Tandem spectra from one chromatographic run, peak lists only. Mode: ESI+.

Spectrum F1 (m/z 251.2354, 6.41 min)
95.0880	100
121.0622	10
135.0984	35
153.1239	40
167.1838	55
169.1395	37
169.1570	37
187.1585	11
233.2342	41
234.2112	44
235.2008	33

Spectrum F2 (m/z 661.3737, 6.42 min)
365.1335	100
366.1384	23

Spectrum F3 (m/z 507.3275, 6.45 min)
90.0689	6
97.1028	8
133.0774	6
169.0191	5
175.0770	6
215.1618	5
243.1266	6
406.2485	5
413.2935	5
440.0357	6
463.2663	5
491.3474	7
505.2807	7
507.3269	100

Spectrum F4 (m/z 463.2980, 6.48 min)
85.0953	11
133.0938	6
166.0870	7
172.1326	6
203.1429	7
259.1343	9
289.1521	7
347.1266	6
362.2061	7
383.2849	7
461.2266	7
461.2906	10
461.3732	6
463.2971	100

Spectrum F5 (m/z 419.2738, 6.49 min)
89.0631	4
105.0287	7
111.0383	4
144.0778	6
163.0801	11
232.1236	4
235.1767	5
243.0618	7
293.1313	4
333.2601	4
335.1535	4
379.1662	4
403.2689	4
419.2750	100

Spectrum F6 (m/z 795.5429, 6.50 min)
87.0471	1
317.1040	1
337.1056	1
417.1615	1
465.3021	1
479.3247	1
481.3032	1
497.3537	1
612.4109	1
613.3276	1
792.4019	1
792.5903	1
793.2654	1
795.5402	100

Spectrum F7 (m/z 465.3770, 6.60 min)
89.0616	11
113.1359	10
133.0863	49
177.0923	10
177.1144	19
221.1441	13
271.2711	12
272.2679	14
283.1736	71
284.1784	17
315.2965	14
316.3004	10
333.1831	11
465.3723	100

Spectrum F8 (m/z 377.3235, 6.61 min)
85.1061	9
99.1127	11
108.0687	11
133.0917	61
149.0613	13
150.1190	11
177.1135	39
187.1522	10
195.1207	100
196.1271	26
263.2159	10
355.1898	17
375.2538	16
375.3168	14

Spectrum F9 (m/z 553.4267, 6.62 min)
89.0536	25
133.0497	22
133.0852	100
177.1136	66
178.1207	20
195.1183	22
221.1454	26
239.1514	28
271.2586	84
283.1745	36
315.2916	31
371.2097	38
371.2381	64
372.2132	23

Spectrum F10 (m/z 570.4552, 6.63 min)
89.0634	9
91.0542	6
113.1370	10
114.1343	7
133.0853	9
177.1085	12
283.1807	6
315.2813	8
371.2133	9
371.2463	7
533.2443	5
553.4232	23
554.4370	18
570.4508	100

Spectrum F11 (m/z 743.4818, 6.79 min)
112.0883	5
259.0285	6
309.1561	5
315.0975	5
333.1178	4
387.2032	5
389.0955	5
389.1598	12
445.2285	100
446.2230	12
621.4410	5
685.5164	5
729.5556	6
741.3646	6

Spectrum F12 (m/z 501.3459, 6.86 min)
101.0810	68
135.1254	67
149.0619	83
153.0720	72
154.1255	59
169.0517	79
229.1317	60
279.0511	56
314.9619	59
353.0574	53
403.1898	56
483.3640	59
498.3174	83
499.1623	100

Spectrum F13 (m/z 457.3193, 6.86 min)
83.0839	4
97.1074	3
154.0701	6
154.0801	7
201.1628	3
281.2314	4
317.2036	4
384.3008	3
411.2939	3
438.3207	7
438.3503	9
454.3486	3
455.3625	5
457.3150	100

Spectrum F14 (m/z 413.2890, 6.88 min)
99.0856	60
106.0753	65
111.0433	72
163.0847	57
171.0778	45
185.1187	42
198.1233	100
202.1269	71
227.1383	41
230.0701	49
239.1420	45
239.1807	44
357.2408	56
393.3440	44

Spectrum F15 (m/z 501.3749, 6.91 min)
117.0934	6
126.1336	5
175.1240	8
177.1140	10
197.0154	5
217.1410	5
227.0474	5
310.1706	5
421.2540	6
445.1900	5
487.2885	5
493.3256	5
499.2544	5
501.3764	100

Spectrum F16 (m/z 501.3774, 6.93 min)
97.1004	6
133.0844	5
161.0963	6
175.1326	8
233.0429	7
245.1608	5
321.3105	5
394.2932	6
398.3159	7
459.2934	5
480.3155	5
485.3487	7
499.1655	5
501.3781	100

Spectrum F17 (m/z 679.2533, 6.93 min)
109.1008	4
265.1646	5
337.1033	76
338.1089	18
355.2837	10
356.2619	6
356.2909	4
365.0399	5
365.1304	100
366.1331	21
367.1219	5
367.1495	8
677.2572	4
677.4724	83

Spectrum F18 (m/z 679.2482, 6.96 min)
243.1109	4
337.0349	4
337.1054	59
338.1109	12
355.2769	6
364.9954	4
365.1342	100
366.1295	23
367.1336	5
677.3172	4
677.4803	39

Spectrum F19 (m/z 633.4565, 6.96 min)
213.1290	27
255.0629	27
289.2698	31
295.1489	32
311.2644	26
318.1685	27
337.0793	33
337.1062	100
338.0922	30
347.2035	26
347.2561	85
630.2568	44
631.2529	37
631.4225	88

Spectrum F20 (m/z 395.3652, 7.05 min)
109.0865	18
133.0799	18
145.0913	18
159.1148	18
171.1147	19
195.1200	39
227.1201	25
277.2637	20
333.3013	27
337.1097	28
377.3119	41
378.2993	22
378.3355	36
395.3613	100

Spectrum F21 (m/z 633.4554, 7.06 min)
205.1169	4
233.0788	3
261.1050	5
323.1608	3
337.0477	3
337.1061	6
338.0590	3
390.3136	3
630.2393	7
630.9017	3
631.2167	3
631.3409	3
631.4092	3
633.4527	100

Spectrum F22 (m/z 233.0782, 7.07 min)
162.1084	10
233.0798	100

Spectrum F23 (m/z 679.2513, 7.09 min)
337.1031	38
338.1088	7
365.1331	100
366.1397	13
367.1314	4
677.3777	5
677.4778	9

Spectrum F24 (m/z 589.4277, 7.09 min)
163.0485	4
221.1689	3
229.1938	3
274.1422	4
301.1148	3
335.1763	4
337.1089	6
365.1400	3
411.3639	5
413.3824	4
463.4091	4
513.3459	4
587.2874	5
589.4217	100

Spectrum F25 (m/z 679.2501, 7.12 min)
337.1037	54
338.1112	20
339.1136	4
365.1336	100
366.0849	3
366.1308	22
677.3880	5
677.4846	17

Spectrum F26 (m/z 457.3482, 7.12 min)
123.1176	3
205.1667	3
213.1010	4
225.2097	2
247.0774	3
281.1652	3
285.1884	2
410.3070	2
438.3359	2
440.3472	3
442.2871	3
442.3353	2
455.3310	4
457.3488	100

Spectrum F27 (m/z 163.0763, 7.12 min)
105.0145	10
105.0330	55
106.0378	21
163.0724	100

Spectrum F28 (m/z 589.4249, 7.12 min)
163.0714	13
169.0656	13
169.1258	9
209.1129	10
241.1900	10
349.1804	10
411.3531	16
413.2785	11
429.2297	9
438.3998	11
527.3708	10
587.2909	10
587.3874	11
589.4280	100

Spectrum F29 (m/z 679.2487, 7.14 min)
337.1038	47
338.1062	16
365.1364	100
366.1075	9
366.1411	14
367.1422	5
677.4052	5
677.4785	20

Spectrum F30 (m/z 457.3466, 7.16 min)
129.1317	4
132.1031	4
135.0448	4
199.1391	4
237.2144	4
243.1951	4
245.2253	10
299.1810	4
325.2871	11
326.2592	6
326.3009	5
455.3109	8
455.3554	7
457.3486	100

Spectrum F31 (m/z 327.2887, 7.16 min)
97.1006	19
161.1000	16
163.1492	16
175.1395	17
189.1646	16
194.1642	26
207.2057	16
249.2545	19
291.2365	23
291.2792	29
307.1494	17
308.2935	16
325.2818	32
327.2897	100

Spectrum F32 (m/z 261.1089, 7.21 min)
260.1814	9
261.0503	12
261.1116	100
261.1452	14
261.1862	9

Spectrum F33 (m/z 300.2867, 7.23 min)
97.1041	17
98.0687	8
98.1083	8
109.0965	7
111.1053	8
112.1216	10
142.1197	9
170.1571	9
213.1620	8
249.2468	12
257.9927	8
281.1392	7
282.2631	10
300.2858	100

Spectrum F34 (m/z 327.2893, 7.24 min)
96.0883	51
111.1128	78
151.1435	67
184.1480	56
193.1004	80
207.2145	81
216.0206	86
249.2581	66
266.1365	54
273.2700	68
291.2637	58
293.2128	65
325.2007	100
325.2587	73

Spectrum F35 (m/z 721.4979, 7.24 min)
110.0988	12
133.0847	13
162.0783	11
230.1797	10
259.1885	12
337.1006	21
340.1899	10
347.2587	11
381.2961	13
395.1875	11
606.3190	9
625.4373	10
719.4260	18
721.5006	100

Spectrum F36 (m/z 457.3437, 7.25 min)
106.0594	8
135.1143	8
149.0592	7
163.1405	7
175.1534	8
177.1332	9
187.1385	7
197.0062	8
198.0191	7
205.0494	8
262.2723	8
395.3171	8
422.3561	9
457.3481	100

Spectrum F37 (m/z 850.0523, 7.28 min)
113.1011	14
337.0792	13
413.3598	13
438.2012	12
480.3825	15
507.2365	13
523.9142	18
535.2742	17
536.3179	17
675.9757	17
676.0108	16
807.9966	100
809.0041	25
850.0534	36

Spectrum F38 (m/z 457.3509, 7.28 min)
175.1527	9
185.0854	10
187.1470	12
200.1132	10
208.1520	11
255.1410	10
260.1993	9
271.2102	9
310.2297	10
371.3229	10
389.2893	8
421.3207	14
421.3469	11
455.3423	100

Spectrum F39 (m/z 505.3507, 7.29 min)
97.0658	11
113.9653	9
175.1530	11
221.2146	11
225.1756	10
264.1241	11
309.1617	12
311.1786	9
331.2869	10
457.2280	12
486.2680	9
486.3192	11
503.3983	9
505.3528	100

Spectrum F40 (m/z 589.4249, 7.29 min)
243.1716	2
277.2143	2
279.2354	2
338.1115	2
393.3524	2
395.3651	2
411.3626	12
412.3139	2
412.3492	2
441.3138	2
569.4205	2
573.4421	2
587.2957	2
589.4257	100

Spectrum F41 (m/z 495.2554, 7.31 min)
141.1208	4
185.1282	5
193.1028	5
208.1133	4
297.2481	4
305.2418	5
383.1154	7
439.1844	9
459.3411	4
475.3351	4
479.4002	4
493.3453	7
493.4414	4
495.2581	100

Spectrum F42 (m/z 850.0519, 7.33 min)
184.9837	17
314.2839	14
406.1944	13
435.3209	18
534.3747	16
675.9954	15
690.5284	13
691.4533	14
742.4539	14
807.8692	17
808.0113	100
808.9720	18
808.9991	24
847.5291	14

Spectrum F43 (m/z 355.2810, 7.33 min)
157.0666	69
225.1870	41
235.0987	41
248.2401	42
283.2561	43
316.1607	43
318.0350	26
331.2859	100
332.2884	25
335.2863	11
339.2878	42
353.2228	61
353.2774	43

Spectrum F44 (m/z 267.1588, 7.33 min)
170.1075	100
232.1021	89
249.1492	80
249.2556	76

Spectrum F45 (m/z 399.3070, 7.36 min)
82.0674	19
97.0853	23
125.0546	19
127.1097	16
181.1283	16
188.1643	21
189.1653	27
211.2048	18
311.2912	100
312.3034	23
338.1028	16
353.3678	16
397.3007	49
399.3127	87

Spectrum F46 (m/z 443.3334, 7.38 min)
121.1034	53
137.0972	48
151.1503	50
165.1692	46
224.1588	52
225.1774	45
235.1494	47
241.1619	45
293.2440	49
297.2903	45
367.3326	49
379.3535	58
425.3369	70
441.3361	100

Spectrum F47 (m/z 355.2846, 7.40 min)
83.0865	37
93.0680	44
128.0916	31
151.0838	28
163.1503	30
179.1418	30
199.1384	25
212.2046	32
213.2037	26
235.1924	29
247.2316	26
319.2945	27
331.2986	100
332.2965	28

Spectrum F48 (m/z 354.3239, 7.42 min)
81.0697	26
90.0532	22
91.0281	33
121.0922	22
204.1861	24
254.2440	26
289.2343	30
289.3015	29
319.2985	24
332.2930	25
335.2863	26
336.3290	23
339.3357	23
354.3253	100

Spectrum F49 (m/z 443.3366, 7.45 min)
125.0638	32
147.1154	37
159.1313	27
215.1666	31
233.0671	40
265.2502	37
302.2195	25
353.1990	28
396.3032	31
423.3185	37
425.3424	32
440.2849	24
441.3377	87
443.3319	100

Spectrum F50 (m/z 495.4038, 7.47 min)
132.0999	28
133.0945	21
181.0165	25
183.1724	22
199.1454	22
201.0828	29
277.2162	35
295.2240	100
296.2293	21
301.2769	23
434.3901	21
493.1922	28
493.2742	38
493.3823	28

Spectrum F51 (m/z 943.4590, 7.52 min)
315.0936	16
336.1540	13
344.1679	14
369.0843	13
499.2231	12
499.2498	14
527.2449	23
601.1360	13
601.2258	15
601.3049	100
602.2343	19
602.3072	20
603.3143	18
605.3799	14

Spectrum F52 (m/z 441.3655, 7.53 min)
97.0653	37
133.1029	70
172.1251	33
180.0840	45
189.1687	54
201.1650	39
205.1944	42
219.1757	59
231.2121	34
299.2256	45
339.2674	38
423.3080	69
423.3700	39
441.3611	100

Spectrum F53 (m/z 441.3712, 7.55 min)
119.0781	27
121.0675	44
131.0889	27
151.1523	27
191.1652	28
195.1447	32
203.1809	40
265.2190	30
299.2350	32
405.3619	47
406.3486	44
423.3346	46
423.3612	59
441.3665	100

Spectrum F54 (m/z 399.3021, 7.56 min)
83.0609	31
98.1052	23
109.0696	29
125.0382	35
125.0599	38
143.0638	30
159.1011	23
257.2463	32
311.2988	69
321.2868	29
341.2867	23
355.3344	26
397.3256	56
399.3052	100

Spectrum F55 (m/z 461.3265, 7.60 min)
111.0760	31
117.0674	33
147.1203	28
171.1253	41
191.1024	60
299.1742	29
341.2721	29
425.1432	31
427.3489	36
443.3043	100
444.3112	68
445.3716	55
459.3357	38
459.3833	37

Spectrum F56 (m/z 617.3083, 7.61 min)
179.0688	7
259.0367	7
269.1408	12
315.0919	20
333.1094	9
337.1105	7
359.2240	7
389.1312	7
389.1657	9
444.1569	7
527.3139	7
543.2183	9
615.4217	15
617.3023	100

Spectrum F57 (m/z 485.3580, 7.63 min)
111.0852	11
165.1030	14
175.1486	12
191.1809	12
222.1622	11
247.1763	15
261.1957	13
293.2225	12
305.1791	12
313.2785	25
425.3365	16
466.3463	16
483.3121	25
485.3535	100

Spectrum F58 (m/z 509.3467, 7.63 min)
191.1763	8
197.0804	11
239.2156	8
239.2367	17
257.2506	24
313.2737	14
314.2747	8
446.3421	8
466.3377	9
467.3098	8
471.3668	7
507.3299	24
507.3742	22
509.3409	100

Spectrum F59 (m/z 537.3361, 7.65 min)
125.0420	14
191.1391	14
282.2858	15
327.2066	28
327.2513	13
337.1082	13
349.2108	14
371.2336	14
393.2111	18
417.2851	14
496.3677	18
535.2986	24
535.3564	36
537.3395	100

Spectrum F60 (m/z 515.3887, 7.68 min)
149.0629	66
177.1079	60
177.1285	69
257.2311	95
270.2400	73
317.1952	69
397.2728	60
425.2992	61
476.3189	91
481.3970	79
495.3522	100
513.2971	74
513.3441	75
513.4026	65

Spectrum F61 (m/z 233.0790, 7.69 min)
215.0217	10
233.0766	100

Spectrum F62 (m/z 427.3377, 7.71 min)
125.1217	4
135.1105	3
141.0415	3
154.1259	3
169.0953	4
186.1367	3
225.1566	3
247.2388	4
285.2201	3
407.3637	4
411.3741	4
425.2920	5
425.3381	4
427.3396	100

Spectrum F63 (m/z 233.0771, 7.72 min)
231.0278	15
233.0741	100

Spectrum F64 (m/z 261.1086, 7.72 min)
241.9968	9
245.2332	14
261.1080	100

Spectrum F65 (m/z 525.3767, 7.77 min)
141.0932	4
143.0749	5
161.0970	5
161.1352	5
207.1082	6
267.1099	8
267.2665	6
277.1765	5
306.2386	5
315.0267	5
347.1108	7
493.4037	6
523.2413	5
523.3613	100

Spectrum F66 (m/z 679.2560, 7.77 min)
251.1741	3
275.1733	3
333.0437	3
337.0209	4
337.1021	60
338.0526	4
338.0901	8
365.0262	5
365.1329	100
366.1413	27
367.1447	3
496.4473	3
677.4582	3

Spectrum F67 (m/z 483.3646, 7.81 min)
108.0891	5
125.0964	14
133.0811	5
151.1510	5
165.1565	4
179.1010	5
191.1189	4
221.2318	7
271.1827	7
295.2257	4
307.2983	4
325.2068	4
463.2922	4
483.3660	100

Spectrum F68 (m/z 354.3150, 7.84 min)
107.0938	56
109.1050	36
149.0939	50
181.1670	48
195.1690	46
211.2415	40
225.1920	38
319.2993	72
331.2793	64
331.3121	73
335.3108	48
335.3336	80
339.0992	42
354.3174	100

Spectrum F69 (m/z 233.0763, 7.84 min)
230.9189	9
233.0793	100

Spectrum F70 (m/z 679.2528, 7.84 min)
223.1153	5
243.1729	5
337.1026	45
337.2866	4
338.1059	12
339.1139	7
365.0380	4
365.0782	11
365.1331	100
366.0731	4
366.1405	20
367.1350	4
677.4091	6
677.4735	6

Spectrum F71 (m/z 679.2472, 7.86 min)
202.0883	5
337.0478	6
337.1061	68
338.0581	4
338.1021	11
359.1401	5
365.1350	100
366.1421	18
367.2086	6
377.2305	5
487.3520	5
535.3444	5
676.4796	5
677.4566	8

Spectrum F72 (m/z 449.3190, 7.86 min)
97.1039	12
99.0847	11
111.1031	10
175.1465	11
237.1233	11
247.1710	10
303.2347	23
304.2430	11
347.2204	10
429.3438	12
433.3288	12
446.3705	11
447.3529	18
449.3252	100

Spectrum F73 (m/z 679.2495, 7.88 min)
150.1158	4
157.1021	4
227.1698	4
252.0984	3
253.1639	4
336.9952	4
337.1022	40
338.1122	10
365.1355	100
366.1454	15
367.1437	4
425.2769	4
443.2783	4
676.4105	4

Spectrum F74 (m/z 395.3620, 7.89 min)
95.0824	18
109.0986	15
119.0745	17
123.1228	16
145.0823	17
161.1259	17
173.1238	23
193.2015	18
243.2127	33
270.2253	15
297.2541	17
299.2450	20
337.1010	21
395.3593	100

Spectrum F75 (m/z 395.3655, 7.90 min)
91.0536	10
105.0646	15
109.1034	10
121.0978	11
161.1360	11
175.1543	19
189.1604	21
201.1692	18
243.2063	10
243.2280	10
255.2079	23
261.2552	11
393.2038	11
395.3615	100

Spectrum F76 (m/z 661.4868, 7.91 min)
117.0715	15
121.1039	15
133.0804	14
170.0773	16
189.1370	13
225.1688	19
242.1147	20
318.1793	17
461.2962	15
472.2743	14
565.2470	13
659.3981	15
659.4506	16
661.4867	100

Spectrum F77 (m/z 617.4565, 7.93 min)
117.0958	5
199.1381	11
206.0887	6
217.0838	5
247.0879	7
304.1936	5
336.1941	5
338.1007	6
409.3674	6
428.3549	7
539.3610	6
615.4131	12
615.4612	9
617.4598	100

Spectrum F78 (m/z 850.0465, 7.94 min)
175.0876	12
241.1091	13
255.9604	15
337.1045	100
472.8644	13
537.3275	14
578.2950	16
631.3395	13
675.9750	18
807.7966	14
807.9122	28
807.9962	82
808.9655	17
808.9920	18

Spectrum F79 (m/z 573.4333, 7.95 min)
150.0639	3
189.1212	3
202.1559	3
217.1482	3
221.1386	4
231.1343	3
353.3499	3
366.1550	3
398.2976	3
411.3784	3
467.3427	3
516.3792	3
570.4833	3
573.4304	100

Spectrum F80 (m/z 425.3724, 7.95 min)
155.0825	25
161.1263	53
163.1478	29
167.0700	28
175.1595	42
185.1299	32
187.1567	34
201.1534	26
215.1840	32
229.1960	65
296.2268	25
407.3711	47
409.4092	26
425.3702	100

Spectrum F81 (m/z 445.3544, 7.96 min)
95.0838	11
106.0494	12
171.1110	14
197.1027	12
255.1461	16
273.1835	14
279.1918	13
287.1923	14
383.3310	22
393.3495	16
427.3472	12
427.3703	18
443.3363	25
445.3605	100

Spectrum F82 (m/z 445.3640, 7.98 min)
161.0782	8
161.1279	15
173.1026	11
185.1339	12
187.1487	10
189.0941	9
191.1074	9
237.1627	8
243.2027	8
269.1876	10
381.3406	11
427.3538	23
443.3214	21
445.3616	100

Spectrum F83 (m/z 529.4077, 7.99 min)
95.0828	65
117.0807	66
124.1203	49
223.0549	49
227.2068	59
249.1833	46
252.1429	50
381.1584	46
449.3023	58
467.3495	100
470.3405	49
511.3179	46
527.3107	51
527.3859	97

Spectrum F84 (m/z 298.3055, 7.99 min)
93.0686	42
102.0883	59
183.1227	33
194.1446	45
239.1997	39
243.1617	24
279.2346	60
280.2284	100

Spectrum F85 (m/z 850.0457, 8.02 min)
296.2266	7
319.1526	10
337.0527	7
382.2248	8
405.2684	7
533.3802	12
535.3306	10
656.0005	12
675.4337	8
675.9675	19
807.9910	100
809.0085	10
847.4777	10
850.0400	17

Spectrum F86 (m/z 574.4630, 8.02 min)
93.0667	17
154.0704	14
172.0532	16
178.9774	17
184.0305	16
208.9995	19
211.0201	39
221.1232	15
257.0273	100
261.0938	26
313.1131	13
556.4473	20
571.3798	14
574.4609	15

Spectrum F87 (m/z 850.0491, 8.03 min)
175.9944	20
245.9409	15
281.1935	17
397.2794	15
565.2371	14
647.4378	16
675.9809	24
686.6005	14
807.7627	17
807.9065	18
807.9951	100
808.9879	21
809.0249	22
850.0535	57

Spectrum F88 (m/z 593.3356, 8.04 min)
177.0762	13
199.0973	13
265.1038	13
277.2068	20
279.1050	17
323.2438	16
389.3171	13
407.3564	19
415.2694	12
539.2698	13
590.4116	16
591.3835	20
591.4243	15
593.3346	100

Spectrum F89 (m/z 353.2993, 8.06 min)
83.0846	79
111.0974	76
119.0757	79
185.1502	72
331.2812	25
331.3024	58
332.2338	59
332.3035	75
349.3069	80
351.3025	100

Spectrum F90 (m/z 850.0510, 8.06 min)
257.1257	10
365.1047	12
409.1651	10
455.3303	10
505.3592	15
508.2871	11
537.3868	15
675.9340	19
675.9829	10
731.5557	12
808.0032	100
809.0377	20
847.6100	16
850.0458	32

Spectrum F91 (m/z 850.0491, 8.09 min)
248.9149	18
320.9056	13
431.9548	13
505.3652	18
675.8985	17
675.9864	15
682.6133	19
693.9898	17
807.9639	69
808.0086	100
808.9668	18
809.0087	15
847.5045	17
847.5497	21

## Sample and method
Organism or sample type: Homo sapiens
Instrument: maXis
Material: skin swab
Treatment: decomposition of donor body outdoors
Clinical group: deceased
Extract: 80% methanol
Method: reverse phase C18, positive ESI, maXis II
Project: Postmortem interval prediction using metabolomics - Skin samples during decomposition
